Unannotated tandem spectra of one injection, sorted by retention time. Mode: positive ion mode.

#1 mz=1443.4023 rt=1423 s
281.2535 (5)
326.0194 (4)
355.0636 (10)
355.9460 (8)
429.0978 (39)
430.0322 (5)
503.1175 (12)
504.1262 (9)
577.0398 (5)
1096.0248 (5)
1392.4091 (4)
1405.2498 (7)
1406.8285 (25)
1408.1927 (100)

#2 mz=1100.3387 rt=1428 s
237.0377 (6)
465.4686 (2)
755.4525 (11)
756.5045 (2)
829.2194 (5)
1050.3538 (16)
1051.3215 (100)

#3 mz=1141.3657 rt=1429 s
465.6512 (23)
488.5512 (20)
743.9554 (30)
797.6900 (100)
798.6498 (17)
1054.4226 (18)
1056.9714 (24)
1058.0789 (26)
1079.2269 (29)
1084.8682 (75)
1114.3162 (20)
1124.0675 (39)
1125.0486 (29)
1126.6339 (20)

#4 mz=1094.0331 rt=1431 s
344.8735 (8)
346.9386 (8)
367.3105 (8)
466.5233 (5)
628.5985 (5)
651.5507 (46)
652.8164 (13)
748.5915 (23)
749.5544 (100)
750.8032 (12)
1008.8586 (5)
1035.9873 (94)
1075.9749 (13)
1076.6998 (9)

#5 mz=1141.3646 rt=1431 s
120.9675 (79)
192.1285 (70)
196.8470 (78)
245.0571 (88)
757.3302 (94)
850.1490 (84)
870.1305 (81)
1000.5925 (85)
1049.2087 (86)
1101.1254 (100)

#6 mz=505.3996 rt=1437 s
178.8743 (18)
253.1307 (20)
281.0344 (41)
282.1517 (24)
283.0032 (59)
301.1427 (19)
402.9611 (18)
417.0342 (26)
445.4688 (38)
447.2574 (21)
474.7719 (17)
487.4492 (98)
488.4010 (38)
497.0959 (100)

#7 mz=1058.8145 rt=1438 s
402.2508 (20)
403.2663 (21)
430.3229 (7)
651.6266 (18)
678.6802 (19)
679.6473 (14)
714.4576 (8)
748.7057 (13)
749.5292 (48)
775.6613 (13)
776.5132 (67)
777.5462 (100)
1040.8601 (11)
1041.7661 (8)

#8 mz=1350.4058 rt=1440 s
505.4301 (38)
623.7646 (34)
1061.1278 (31)
1066.7112 (33)
1188.6865 (38)
1205.3978 (64)
1222.1884 (39)
1244.9908 (94)
1265.9155 (50)
1291.2430 (42)
1292.7725 (90)
1331.9893 (31)
1333.0095 (100)
1333.9482 (61)

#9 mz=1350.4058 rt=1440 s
891.0256 (70)
1164.8311 (53)
1218.1427 (34)
1234.1992 (67)
1253.6250 (46)
1256.3120 (42)
1263.1622 (35)
1275.7087 (33)
1289.8749 (50)
1292.3481 (72)
1302.9465 (32)
1318.2170 (44)
1332.2125 (100)
1333.1406 (46)

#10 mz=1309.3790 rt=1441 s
355.1275 (50)
429.1596 (55)
503.2438 (30)
948.8076 (15)
1115.9792 (11)
1222.0681 (12)
1225.2904 (19)
1252.1650 (29)
1259.9414 (33)
1260.6538 (14)
1261.3608 (100)
1269.1323 (15)
1275.0632 (15)
1291.7937 (17)

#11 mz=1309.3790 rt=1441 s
355.0797 (29)
356.0732 (35)
429.1271 (61)
430.2106 (29)
1171.1512 (34)
1224.0413 (75)
1224.8881 (29)
1251.0170 (41)
1259.5204 (31)
1260.3826 (100)
1266.1022 (28)
1274.2369 (52)
1277.8657 (34)
1291.6182 (59)

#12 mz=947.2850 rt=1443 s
663.7700 (29)
786.0404 (23)
792.1735 (20)
837.7723 (18)
857.8756 (21)
863.8338 (100)
888.6332 (30)
889.7235 (42)
897.4958 (20)
911.7090 (18)
912.6279 (36)
929.9161 (27)
931.0992 (30)
931.8929 (35)

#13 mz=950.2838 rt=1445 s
580.9498 (43)
671.6016 (30)
695.5599 (32)
839.9649 (41)
865.7869 (31)
873.2780 (46)
889.7864 (59)
891.6520 (32)
910.5684 (42)
911.6752 (100)
913.6700 (97)
914.8479 (69)
931.9855 (49)
932.7941 (84)

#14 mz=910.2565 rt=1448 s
281.1801 (9)
341.0834 (13)
343.0446 (18)
355.1474 (29)
356.1201 (24)
357.0759 (44)
358.0859 (13)
359.1065 (13)
429.1119 (37)
430.1090 (44)
431.0909 (100)
432.0911 (44)
433.1167 (37)
893.0488 (13)

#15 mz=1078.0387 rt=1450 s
94.9084 (17)
110.0448 (16)
120.9662 (26)
143.1678 (16)
189.9705 (12)
336.9842 (17)
346.7621 (15)
367.4134 (13)
465.4827 (22)
635.5352 (55)
733.5174 (100)
754.9125 (18)
783.6364 (15)
938.9376 (15)

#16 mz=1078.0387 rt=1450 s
344.6519 (3)
465.4610 (7)
466.4890 (9)
635.5011 (25)
636.5393 (3)
686.8262 (3)
731.6642 (6)
732.5778 (27)
733.5505 (100)
734.6154 (5)
794.5213 (3)
1030.9225 (5)
1059.9303 (10)
1060.7129 (6)

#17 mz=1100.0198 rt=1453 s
120.9661 (57)
176.9926 (6)
307.2996 (22)
445.2693 (8)
464.4825 (11)
465.4889 (80)
487.2223 (44)
635.5410 (9)
657.5216 (100)
658.5266 (11)
675.5332 (10)
755.4993 (90)
756.5040 (9)
1100.0360 (8)

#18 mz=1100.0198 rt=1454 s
464.5193 (2)
465.4857 (15)
657.5554 (3)
755.5562 (100)
756.5004 (12)

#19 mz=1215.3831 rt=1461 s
787.9261 (30)
887.0062 (49)
892.6870 (46)
1086.8583 (38)
1090.7816 (32)
1097.9666 (36)
1131.1187 (50)
1134.3038 (91)
1156.2372 (100)
1178.4913 (77)
1183.9562 (32)
1196.2397 (44)
1197.8998 (42)
1198.7101 (72)

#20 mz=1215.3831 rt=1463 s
875.0103 (26)
1028.8893 (24)
1087.7965 (26)
1097.1239 (22)
1098.0216 (50)
1099.0343 (100)
1130.1398 (33)
1155.0138 (36)
1157.0305 (38)
1157.8921 (58)
1195.8037 (22)
1197.0303 (53)
1198.1310 (53)
1205.9329 (34)

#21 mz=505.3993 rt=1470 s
253.1449 (21)
281.0933 (28)
282.0901 (27)
283.1159 (37)
387.1509 (13)
417.1626 (30)
420.4059 (17)
445.3115 (19)
446.1947 (13)
447.2419 (29)
469.2939 (13)
487.4328 (100)
488.3309 (34)
497.0083 (90)

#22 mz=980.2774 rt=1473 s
147.0659 (23)
149.0450 (62)
207.0326 (19)
221.0847 (89)
225.0432 (45)
239.0954 (21)
281.0516 (100)
285.0101 (26)
299.0620 (56)
341.0183 (89)
355.0703 (77)
359.0290 (56)
415.0372 (40)
429.0893 (20)

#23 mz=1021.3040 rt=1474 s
282.3388 (58)
310.3582 (100)
613.7337 (34)
633.5893 (14)
647.5172 (18)
663.6910 (25)
744.9438 (15)
838.9515 (25)
875.5198 (14)
885.4600 (15)
960.8889 (42)
961.8662 (18)
962.9340 (43)
994.7783 (14)

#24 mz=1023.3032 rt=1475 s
580.7335 (26)
601.5363 (34)
636.1166 (27)
643.8315 (46)
725.6024 (39)
738.7502 (28)
744.7325 (89)
839.9296 (40)
946.9411 (56)
963.2774 (100)
964.8674 (82)
965.9724 (30)
1005.5954 (72)
1007.0575 (51)

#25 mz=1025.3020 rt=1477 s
681.4751 (87)
684.2719 (34)
715.7940 (32)
741.2815 (53)
776.8639 (35)
932.4413 (51)
940.0180 (46)
963.9054 (40)
965.7977 (69)
980.1596 (36)
988.0406 (68)
989.0530 (100)
1006.9883 (87)
1008.0280 (84)

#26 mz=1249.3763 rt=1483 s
149.0459 (7)
163.0589 (5)
207.0694 (8)
223.0637 (10)
225.0445 (4)
237.0796 (100)
238.0805 (16)
239.0746 (12)
281.0545 (4)
508.2303 (4)
620.7980 (5)
668.0481 (4)
675.6079 (4)
710.3162 (4)

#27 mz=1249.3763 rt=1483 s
149.0437 (3)
156.9582 (3)
191.0220 (3)
221.0859 (4)
223.0637 (12)
237.0795 (100)
238.0804 (19)
311.1028 (5)
469.2640 (3)
764.8782 (3)
1005.1897 (4)
1114.3334 (3)
1145.8590 (4)
1205.5160 (3)

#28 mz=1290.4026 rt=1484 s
297.1669 (55)
519.4378 (48)
705.1404 (42)
726.5566 (68)
1043.8324 (47)
1091.0656 (59)
1132.8995 (50)
1206.2249 (50)
1231.5109 (100)
1232.1171 (35)
1233.1949 (52)
1254.1654 (54)
1258.3728 (54)
1272.8500 (84)

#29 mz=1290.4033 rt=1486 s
597.1215 (26)
942.6298 (28)
947.5242 (33)
986.1773 (43)
1032.5112 (25)
1080.8525 (65)
1130.3699 (26)
1203.8827 (25)
1205.2067 (81)
1207.9769 (100)
1229.5400 (76)
1246.8590 (35)
1272.7202 (37)
1273.6172 (41)

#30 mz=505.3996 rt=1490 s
253.0624 (13)
269.0328 (11)
281.2158 (10)
282.1143 (9)
283.1429 (20)
301.0959 (10)
416.8889 (14)
445.1213 (25)
447.2822 (21)
469.2385 (10)
487.3060 (61)
488.3441 (52)
496.8510 (57)
505.3942 (100)

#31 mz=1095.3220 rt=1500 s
659.6905 (19)
757.6855 (16)
758.7502 (14)
826.9246 (38)
1024.1368 (100)
1033.6536 (9)
1036.0426 (50)
1062.7241 (24)
1066.5334 (67)
1076.9552 (15)
1077.8654 (94)
1078.8473 (92)

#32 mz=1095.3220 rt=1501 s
465.5159 (30)
647.6551 (33)
731.4945 (32)
737.7173 (33)
748.4736 (15)
785.5750 (48)
786.6524 (42)
830.8925 (16)
937.2767 (16)
1035.6721 (37)
1059.0237 (21)
1075.8522 (77)
1076.8206 (30)
1077.7335 (100)

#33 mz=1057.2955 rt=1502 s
280.9779 (47)
282.0897 (25)
283.0511 (23)
355.0360 (100)
356.0511 (86)
357.0413 (62)
358.0522 (31)
429.0498 (42)
430.0775 (40)
431.0991 (54)
503.2029 (24)
504.1147 (37)
505.0461 (39)
1040.1650 (42)

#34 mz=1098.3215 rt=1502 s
415.2271 (12)
689.2885 (10)
855.5574 (22)
915.8661 (39)
1013.8020 (10)
1038.1656 (28)
1039.8303 (100)
1053.9801 (12)
1057.9491 (8)
1060.8002 (17)
1061.9994 (21)
1075.9452 (28)
1079.1699 (50)
1081.1807 (13)

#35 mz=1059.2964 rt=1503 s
281.0745 (35)
282.0481 (28)
283.0185 (39)
355.0337 (75)
356.0703 (76)
357.0706 (100)
358.0741 (75)
359.0800 (30)
430.1458 (29)
431.1032 (54)
432.1829 (35)
505.1688 (54)
506.1486 (39)
1042.2753 (56)

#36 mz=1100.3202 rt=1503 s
414.1830 (13)
444.3129 (9)
755.6274 (9)
990.3329 (14)
1040.8162 (100)
1041.8214 (54)
1057.6354 (8)
1063.2058 (36)
1066.2617 (20)
1066.9695 (8)
1069.9573 (11)
1074.7878 (32)
1076.9026 (12)
1081.8765 (14)

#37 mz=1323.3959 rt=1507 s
149.0448 (4)
163.0603 (5)
207.0690 (8)
223.0636 (13)
224.0687 (3)
237.0795 (100)
238.0800 (21)
311.0977 (5)
527.6923 (3)
628.3014 (4)
629.5167 (3)
869.6005 (3)
911.4246 (3)
920.4666 (4)

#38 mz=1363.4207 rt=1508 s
617.6212 (24)
634.0721 (18)
715.5450 (23)
1015.8621 (27)
1169.9578 (19)
1172.9143 (25)
1204.2722 (28)
1277.9664 (21)
1279.0994 (47)
1301.5115 (34)
1304.0323 (31)
1340.9740 (46)
1346.2980 (100)
1347.1428 (23)

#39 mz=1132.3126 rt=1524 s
281.0409 (35)
340.9519 (28)
342.9393 (24)
355.0277 (84)
356.0289 (63)
357.0535 (67)
358.0754 (35)
429.0695 (82)
430.1025 (63)
431.0600 (100)
432.0981 (28)
433.0684 (32)
1114.7236 (27)
1115.3619 (23)

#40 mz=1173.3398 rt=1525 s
368.3431 (100)
504.7359 (14)
779.5382 (46)
920.7066 (48)
1088.4778 (80)
1113.6531 (19)
1138.5455 (25)
1143.9984 (15)
1149.6846 (69)
1155.6661 (23)

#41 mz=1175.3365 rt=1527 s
347.3303 (65)
431.9542 (41)
524.2655 (59)
943.2407 (50)
954.7617 (32)
986.1677 (72)
1033.6796 (30)
1115.4937 (34)
1117.3506 (58)
1130.8140 (43)
1133.4895 (82)
1137.6057 (100)
1138.6381 (51)
1150.5259 (54)

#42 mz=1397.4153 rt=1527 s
94.8992 (3)
111.8963 (3)
163.0605 (4)
198.8694 (3)
207.0684 (9)
223.0627 (12)
237.0794 (100)
238.0792 (13)
239.0761 (9)
279.0049 (3)
605.2855 (4)
771.5785 (5)
1108.7878 (4)
1133.6157 (4)

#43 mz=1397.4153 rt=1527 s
149.0446 (3)
163.0596 (5)
207.0695 (8)
221.0872 (4)
223.0636 (16)
224.0655 (3)
225.0407 (3)
237.0793 (100)
238.0799 (17)
311.0974 (5)
326.3806 (3)
579.8140 (3)
893.9723 (3)
1143.7909 (3)

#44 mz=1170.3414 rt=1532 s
367.2552 (89)
475.1645 (48)
859.8569 (48)
872.5665 (18)
970.9504 (52)
1086.2296 (38)
1114.9083 (28)
1122.4440 (59)
1135.1577 (50)
1135.8597 (70)
1154.2878 (100)

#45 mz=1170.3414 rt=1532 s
1040.1726 (23)
1110.6260 (77)
1113.9706 (10)
1114.8110 (100)
1120.0491 (47)
1134.4432 (19)
1149.8833 (44)
1151.6503 (20)
1153.3518 (33)

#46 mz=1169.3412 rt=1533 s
625.5226 (22)
731.7602 (25)
867.6275 (34)
983.6646 (25)
1055.5061 (19)
1080.9540 (21)
1088.9528 (26)
1107.4482 (18)
1109.3416 (58)
1110.4353 (18)
1111.0645 (21)
1113.9127 (100)
1134.0332 (37)
1151.8683 (77)

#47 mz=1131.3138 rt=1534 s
267.0284 (19)
281.0896 (43)
282.0786 (25)
341.1265 (28)
355.0862 (72)
356.1873 (56)
357.1012 (32)
358.0168 (24)
429.2046 (69)
430.1612 (65)
431.1331 (100)
505.1370 (32)
506.2389 (28)
1114.2322 (23)

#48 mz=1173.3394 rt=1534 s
516.0331 (48)
607.3092 (94)
771.9278 (43)
891.6271 (57)
920.7265 (53)
1032.7018 (79)
1075.7090 (62)
1113.0885 (67)
1116.8719 (52)
1117.8414 (76)
1121.4399 (38)
1143.2047 (100)
1155.1168 (56)
1155.9391 (42)

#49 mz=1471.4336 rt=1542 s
164.9431 (6)
207.0688 (10)
223.0640 (16)
225.0388 (6)
237.0794 (100)
238.0805 (19)
239.0763 (11)
281.0456 (6)
311.0983 (7)
327.9146 (6)
448.4545 (6)
1007.3877 (5)
1086.5388 (5)
1321.1030 (5)

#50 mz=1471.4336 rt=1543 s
1126.2596 (3)
1127.3179 (3)
1199.2089 (2)
1200.2737 (4)
1201.2759 (9)
1420.8849 (2)
1421.6547 (10)
1422.5428 (55)
1423.3365 (100)

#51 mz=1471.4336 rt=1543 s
149.0467 (3)
171.8255 (4)
207.0692 (8)
223.0636 (14)
237.0795 (100)
238.0805 (15)
281.0511 (5)
365.3680 (3)
554.2606 (3)
650.1321 (3)
718.6597 (3)
779.8863 (3)
937.1839 (3)
1111.4731 (3)

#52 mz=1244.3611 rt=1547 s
798.3271 (50)
1210.9563 (84)
1225.8701 (48)
1226.7292 (21)
1227.8710 (100)

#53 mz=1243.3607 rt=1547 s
1197.7430 (4)
1208.1122 (16)
1210.1028 (21)
1212.8538 (9)
1225.2463 (45)
1226.1473 (100)
1227.3866 (19)

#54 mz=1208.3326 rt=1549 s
281.0199 (60)
283.0974 (38)
343.0134 (40)
355.0603 (63)
356.0623 (57)
357.1707 (92)
358.0309 (39)
430.2070 (57)
431.0607 (100)
432.1025 (79)
433.1915 (53)
505.1136 (66)
506.1180 (78)
1191.2646 (44)

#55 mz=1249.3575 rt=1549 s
355.1933 (26)
431.2092 (13)
505.0435 (21)
519.5196 (22)
671.2331 (59)
857.6897 (53)
1054.7336 (58)
1105.2921 (22)
1190.7397 (100)
1204.2139 (41)
1215.4238 (86)
1223.9165 (22)
1230.9652 (39)
1232.2162 (50)

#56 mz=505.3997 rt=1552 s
221.0765 (14)
253.1150 (22)
281.0952 (77)
282.0898 (33)
283.0460 (100)
300.1609 (11)
301.1483 (20)
343.0638 (13)
416.1437 (16)
417.0655 (55)
445.2412 (15)
487.4525 (50)
488.3334 (25)
496.9101 (22)

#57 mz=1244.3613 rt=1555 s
356.0404 (6)
699.8724 (8)
938.7543 (15)
1162.0371 (17)
1187.1379 (100)
1190.1064 (19)
1200.0682 (18)
1212.6917 (19)
1215.7020 (4)
1228.1344 (18)

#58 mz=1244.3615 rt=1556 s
991.9387 (20)
1018.2689 (21)
1057.7852 (23)
1103.2557 (28)
1108.0222 (44)
1160.0518 (29)
1160.8042 (53)
1185.0967 (57)
1188.0909 (90)
1208.9169 (50)
1217.0116 (24)
1227.0394 (100)
1228.0475 (74)
1230.6917 (39)

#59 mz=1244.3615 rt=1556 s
565.5694 (7)
1131.1808 (5)
1138.6213 (9)
1158.8903 (5)
1181.4321 (8)
1183.9835 (6)
1186.4731 (17)
1188.8446 (9)
1201.0562 (8)
1207.9960 (10)
1208.8427 (11)
1225.9822 (100)
1227.0001 (50)
1234.6547 (14)

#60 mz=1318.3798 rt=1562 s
512.4465 (18)
927.7386 (29)
958.8107 (30)
1194.0706 (16)
1204.3967 (23)
1218.0521 (18)
1234.0883 (21)
1255.7698 (17)
1263.8068 (16)
1270.1125 (19)
1283.1614 (30)
1301.0424 (100)
1301.9600 (47)
1302.9097 (21)

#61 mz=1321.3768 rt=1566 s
325.0708 (38)
718.5504 (100)
1142.0497 (62)
1147.7228 (28)
1260.0204 (88)
1267.1687 (39)
1303.9651 (28)

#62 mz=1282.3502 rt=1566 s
283.0844 (54)
355.0214 (95)
355.9872 (92)
357.0355 (100)
358.0771 (55)
358.9991 (42)
429.0193 (60)
430.0108 (73)
431.1046 (91)
432.0798 (85)
433.0730 (48)
505.1325 (57)
506.0720 (46)
1265.0955 (42)

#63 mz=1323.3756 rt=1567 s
543.2603 (33)
673.4840 (31)
773.8271 (27)
1045.1753 (75)
1107.3427 (48)
1143.9513 (21)
1264.8369 (100)
1265.5753 (34)
1268.0980 (71)
1278.6194 (21)
1288.1064 (31)
1303.8080 (39)
1305.2209 (36)
1308.0928 (52)

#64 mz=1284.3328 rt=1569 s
355.1977 (48)
356.2091 (66)
357.0680 (92)
358.0716 (100)
359.1134 (48)
431.0626 (89)
432.1198 (53)
433.1075 (75)
505.1495 (60)
506.0530 (65)
507.1320 (59)
1265.9707 (51)

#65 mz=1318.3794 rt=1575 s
562.4282 (66)
960.0611 (57)
969.6958 (49)
1007.7950 (54)
1121.1238 (52)
1172.0762 (45)
1258.0415 (72)
1260.0698 (71)
1260.7054 (62)
1271.6534 (58)
1273.8170 (100)
1282.0680 (70)
1300.3146 (66)
1301.2120 (71)

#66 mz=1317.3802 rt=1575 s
516.5229 (22)
924.5032 (17)
1090.8649 (17)
1129.3655 (13)
1185.0973 (38)
1214.2668 (15)
1220.1941 (13)
1243.1804 (22)
1259.2258 (15)
1267.3433 (26)
1269.0800 (37)
1279.0557 (24)
1299.0200 (100)
1300.1019 (83)

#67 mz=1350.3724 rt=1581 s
281.0151 (22)
324.9868 (12)
326.9630 (5)
340.9785 (34)
355.0255 (83)
359.0106 (6)
369.1008 (5)
414.9753 (8)
429.0386 (100)
503.0449 (41)
577.0077 (5)
1317.1471 (3)
1332.3521 (4)
1333.2662 (6)

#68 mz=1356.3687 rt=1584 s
281.0869 (36)
341.0641 (43)
355.0537 (58)
356.0820 (53)
356.9925 (91)
358.1118 (57)
359.1255 (24)
429.1506 (61)
430.1370 (73)
431.0965 (100)
432.0666 (53)
433.2130 (58)
505.2175 (51)
1339.3402 (36)

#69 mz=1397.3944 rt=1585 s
326.0902 (9)
355.2018 (35)
432.1953 (100)
447.0964 (24)
648.1846 (30)
848.6155 (27)
965.8939 (54)
1084.6870 (24)
1145.1243 (20)
1269.8059 (26)
1378.0647 (18)
1379.0085 (35)
1380.0541 (26)
1381.3423 (50)

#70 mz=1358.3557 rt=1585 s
355.0943 (61)
356.1293 (55)
357.1165 (100)
358.0945 (75)
429.1501 (69)
430.0720 (42)
431.1625 (85)
432.1262 (71)
433.1798 (91)
505.1592 (39)

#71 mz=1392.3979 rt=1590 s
519.3601 (61)
1045.0605 (22)
1327.1464 (100)
1358.3416 (24)
1375.1917 (74)
1376.0594 (67)

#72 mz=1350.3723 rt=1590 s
281.0015 (21)
295.1890 (5)
324.9991 (15)
327.0612 (6)
340.9940 (39)
355.0596 (90)
358.9737 (5)
369.1439 (4)
415.0699 (9)
429.0479 (100)
503.0972 (42)
577.1349 (4)
1332.1147 (4)
1333.2507 (11)

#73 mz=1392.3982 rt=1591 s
372.1822 (51)
862.9967 (44)
972.5529 (60)
1151.0757 (49)
1233.8862 (28)
1329.3904 (50)
1334.2230 (45)
1335.3531 (39)
1336.3744 (66)
1356.6407 (28)
1357.9133 (68)
1374.2607 (64)
1375.0884 (100)
1376.2921 (59)

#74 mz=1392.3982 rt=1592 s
656.4677 (32)
786.7371 (27)
953.8892 (20)
1042.9233 (37)
1162.3408 (24)
1164.7594 (20)
1183.0406 (32)
1230.4799 (39)
1297.2689 (23)
1327.1616 (25)
1331.4781 (51)
1334.0875 (28)
1358.2228 (26)
1375.0918 (100)

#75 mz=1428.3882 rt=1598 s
324.9420 (18)
341.0117 (47)
342.0100 (20)
343.0481 (20)
355.0686 (85)
356.1061 (63)
357.1785 (58)
429.0792 (100)
430.1321 (68)
431.1325 (72)
503.2291 (33)
504.1974 (38)
505.1078 (41)
506.1219 (22)

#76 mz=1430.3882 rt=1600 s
174.8408 (59)
221.0830 (100)
225.0423 (81)
231.2502 (64)
242.0171 (55)
281.0506 (93)
342.0099 (79)
507.9918 (55)
674.4720 (55)
733.7040 (56)
939.9670 (63)
976.5726 (56)
1048.3787 (56)
1106.7655 (64)

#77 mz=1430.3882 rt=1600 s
327.0194 (3)
341.1134 (3)
355.1107 (6)
356.0503 (6)
357.0944 (7)
358.1374 (5)
359.1547 (3)
429.1248 (7)
430.0516 (4)
431.0763 (12)
432.1460 (4)
433.1402 (3)
505.1558 (3)
1430.3839 (100)

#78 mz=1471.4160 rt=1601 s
489.1007 (48)
505.1237 (61)
689.5449 (30)
743.2139 (41)
771.7313 (35)
872.8136 (30)
880.5577 (35)
1036.8320 (59)
1356.4504 (80)
1406.6295 (38)
1439.4778 (72)
1449.8043 (79)
1452.3988 (100)
1453.3743 (75)

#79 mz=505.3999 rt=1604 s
253.0847 (27)
281.0128 (69)
282.0530 (35)
283.0162 (100)
299.0261 (16)
301.1009 (16)
343.1138 (21)
417.0363 (56)
418.0591 (15)
445.3808 (13)
447.1517 (25)
487.4245 (30)
488.4301 (25)
496.8095 (28)

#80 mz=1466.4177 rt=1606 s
503.2261 (24)
857.8837 (20)
1106.6476 (100)
1149.7476 (63)
1156.5800 (24)
1260.2375 (22)
1265.5205 (50)
1382.0886 (17)
1409.5222 (34)
1415.6121 (35)
1428.4591 (86)
1440.1782 (56)
1449.6865 (20)
1453.0713 (37)

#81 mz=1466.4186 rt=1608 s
840.8037 (82)
865.7961 (42)
1089.1785 (41)
1355.8463 (47)
1390.2883 (57)
1406.3046 (39)
1407.3705 (100)
1408.1385 (38)
1409.9585 (48)
1416.1332 (43)
1431.1448 (34)
1448.3051 (51)
1449.1832 (51)
1451.3127 (54)

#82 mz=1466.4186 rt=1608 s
839.8232 (17)
1032.1724 (15)
1167.9154 (16)
1336.1997 (20)
1348.5203 (24)
1381.6058 (19)
1402.2715 (19)
1408.5323 (18)
1423.2301 (100)
1426.1056 (20)
1427.9462 (49)
1429.9567 (24)
1447.8453 (79)
1449.2117 (50)

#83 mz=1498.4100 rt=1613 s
324.9913 (13)
327.0432 (7)
341.0141 (28)
355.0495 (56)
359.0965 (3)
369.2216 (5)
415.0603 (8)
429.0850 (100)
503.1305 (53)
577.1356 (8)
799.1382 (2)
1259.4167 (2)
1464.5197 (4)
1480.4497 (3)

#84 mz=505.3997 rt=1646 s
223.2006 (12)
253.0748 (27)
281.1395 (64)
282.0044 (36)
283.0294 (100)
299.0690 (24)
301.0935 (22)
343.1015 (15)
415.1153 (12)
417.1137 (78)
447.4328 (15)
487.3686 (47)
488.3772 (37)
497.0495 (36)

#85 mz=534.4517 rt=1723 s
186.0609 (28)
417.0164 (11)
447.4686 (17)
449.2031 (18)
473.9438 (20)
475.1763 (36)
476.2307 (34)
477.1514 (49)
492.8320 (17)
498.4090 (19)
515.7360 (13)
516.4086 (75)
517.2421 (100)
525.5197 (15)

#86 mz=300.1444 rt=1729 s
85.0472 (1)
129.0558 (2)
130.1408 (1)
194.1074 (1)
195.1141 (1)
225.0853 (1)
240.1299 (8)
243.1230 (2)
245.0912 (2)
262.1779 (1)
264.9153 (2)
282.1771 (7)
283.1001 (12)
300.1486 (100)

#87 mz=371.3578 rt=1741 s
161.1313 (35)
162.1573 (33)
204.1889 (33)
216.1892 (43)
230.2115 (35)
234.2230 (35)
243.2285 (39)
244.2419 (100)
245.2723 (37)
258.2387 (63)
259.2978 (50)
260.2757 (68)
274.2911 (54)
288.2939 (47)

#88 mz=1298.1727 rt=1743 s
1044.9012 (26)
1240.1063 (17)
1266.9235 (25)
1279.0426 (100)
1279.7733 (18)
1280.7095 (44)
1281.9290 (36)

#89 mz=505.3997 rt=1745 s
283.0582 (24)
387.2372 (18)
388.1849 (9)
429.4442 (10)
445.3769 (19)
446.3400 (16)
447.2883 (45)
448.5257 (14)
451.9299 (11)
461.1276 (19)
487.3574 (55)
488.3338 (52)
497.1019 (100)
498.9099 (13)

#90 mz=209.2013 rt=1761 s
59.0610 (3)
135.1763 (4)
139.0766 (30)
149.0225 (100)
151.1611 (2)
153.2010 (9)
166.1668 (4)
167.0274 (48)
177.2008 (2)
182.1735 (54)
189.9250 (3)
191.0515 (88)
192.0167 (3)

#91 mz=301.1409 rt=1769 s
301.0611 (1)
301.0916 (1)
301.1459 (100)
301.2029 (1)
301.2190 (1)

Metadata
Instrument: LTQ Velos ETD
Run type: pooled QC
Method: lipidomics LC-MS/MS positive mode
Data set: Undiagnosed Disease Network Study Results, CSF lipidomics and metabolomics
